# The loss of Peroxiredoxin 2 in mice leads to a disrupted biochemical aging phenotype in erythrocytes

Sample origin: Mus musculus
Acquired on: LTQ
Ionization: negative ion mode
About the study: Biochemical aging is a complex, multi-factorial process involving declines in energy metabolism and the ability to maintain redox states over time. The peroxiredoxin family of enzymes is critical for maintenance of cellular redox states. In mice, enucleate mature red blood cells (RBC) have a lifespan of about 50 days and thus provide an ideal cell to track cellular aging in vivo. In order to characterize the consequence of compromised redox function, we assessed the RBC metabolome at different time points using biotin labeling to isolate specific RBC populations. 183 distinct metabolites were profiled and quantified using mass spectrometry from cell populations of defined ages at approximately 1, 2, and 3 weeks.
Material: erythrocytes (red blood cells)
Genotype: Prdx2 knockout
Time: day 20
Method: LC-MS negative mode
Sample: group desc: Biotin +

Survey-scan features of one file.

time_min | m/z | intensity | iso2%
4.14 | 262.2 | 1.0e3 | -
4.14 | 390.7 | 1.0e3 | -
4.15 | 300.9 | 1.8e3 | -
4.15 | 518.7 | 1.1e3 | -
4.15 | 475.7 | 9.9e2 | -
4.16 | 104.3 | 5.4e3 | -
4.16 | 193.1 | 2.2e3 | -
4.16 | 395.0 | 1.4e3 | -
4.16 | 570.3 | 1.1e3 | -
4.16 | 461.3 | 1.0e3 | -
4.16 | 362.7 | 9.8e2 | -
4.16 | 602.3 | 9.5e2 | -
4.16 | 142.2 | 1.6e3 | -
4.16 | 416.9 | 1.4e3 | -
4.16 | 355.7 | 1.4e3 | -
4.16 | 476.5 | 1.3e3 | -
4.17 | 162.1 | 4.1e3 | -
4.17 | 314.8 | 3.2e3 | -
4.17 | 396.5 | 2.1e3 | -
4.17 | 343.1 | 2.0e3 | -
4.17 | 394.4 | 1.5e3 | -
4.17 | 378.8 | 1.3e3 | -
4.17 | 435.3 | 1.3e3 | -
4.17 | 542.5 | 1.1e3 | -
4.17 | 477.8 | 1.0e3 | -
4.17 | 365.0 | 9.6e2 | -
4.17 | 511.9 | 9.5e2 | -
4.18 | 265.1 | 1.4e3 | -
4.18 | 502.6 | 1.3e3 | -
4.18 | 345.7 | 1.2e3 | -
4.18 | 313.1 | 5.6e3 | -
4.18 | 436.6 | 1.6e3 | -
4.18 | 479.2 | 1.3e3 | -
4.18 | 442.7 | 1.2e3 | -
4.18 | 428.9 | 1.2e3 | -
4.18 | 363.5 | 1.0e3 | -
4.18 | 455.9 | 9.7e2 | -
4.19 | 370.2 | 1.2e3 | -
4.19 | 432.9 | 1.1e3 | -
4.19 | 468.6 | 1.1e3 | -
4.19 | 622.5 | 1.1e3 | -
4.19 | 258.5 | 9.7e2 | -
4.19 | 484.1 | 9.5e2 | -
4.20 | 440.4 | 3.3e3 | -
4.20 | 418.2 | 3.0e3 | -
4.20 | 266.3 | 1.1e3 | -
4.20 | 393.5 | 1.0e3 | -
4.20 | 411.7 | 1.0e3 | -
4.20 | 367.9 | 1.0e3 | -
4.20 | 331.5 | 9.9e2 | -
4.21 | 228.2 | 3.5e3 | -
4.21 | 524.5 | 1.4e3 | -
4.21 | 423.2 | 1.0e3 | -
4.21 | 459.8 | 9.8e2 | -
4.21 | 500.2 | 9.6e2 | -
4.22 | 502.2 | 4.3e3 | 16
4.22 | 327.1 | 1.8e3 | -
4.22 | 387.5 | 1.7e3 | -
4.22 | 460.9 | 1.5e3 | -
4.22 | 369.2 | 1.1e3 | -
4.22 | 362.4 | 1.0e3 | -
4.22 | 486.3 | 1.0e3 | -
4.22 | 243.0 | 3.9e3 | -
4.22 | 372.7 | 1.8e3 | -
4.22 | 434.4 | 1.4e3 | -
4.22 | 342.2 | 1.3e3 | -
4.22 | 462.8 | 1.0e3 | -
4.23 | 242.6 | 3.8e3 | -
4.23 | 105.9 | 3.7e3 | -
4.23 | 314.6 | 1.6e3 | -
4.23 | 244.3 | 1.5e3 | -
4.23 | 293.2 | 1.3e3 | -
4.23 | 348.5 | 1.3e3 | -
4.23 | 515.1 | 1.1e3 | -
4.23 | 521.7 | 1.0e3 | -
4.23 | 518.0 | 9.7e2 | -
4.24 | 392.5 | 1.7e3 | -
4.24 | 586.3 | 1.4e3 | -
4.24 | 240.2 | 1.2e3 | -
4.24 | 409.6 | 1.1e3 | -
4.24 | 559.4 | 1.1e3 | -
4.24 | 308.7 | 1.1e3 | -
4.24 | 324.8 | 1.0e3 | -
4.24 | 478.8 | 1.0e3 | -
4.25 | 237.2 | 1.5e3 | -
4.25 | 612.1 | 1.3e3 | -
4.25 | 507.0 | 1.0e3 | -
4.25 | 426.7 | 1.0e3 | -
4.25 | 454.5 | 9.5e2 | -
4.25 | 440.9 | 1.4e3 | -
4.25 | 442.2 | 1.1e3 | -
4.25 | 438.0 | 1.1e3 | -
4.25 | 596.2 | 1.0e3 | -
4.26 | 303.3 | 1.6e3 | -
4.26 | 387.0 | 1.2e3 | -
4.26 | 268.3 | 1.1e3 | -
4.27 | 299.1 | 1.8e3 | -
4.27 | 451.3 | 1.4e3 | -
4.27 | 563.8 | 1.3e3 | -
4.27 | 309.3 | 1.2e3 | -
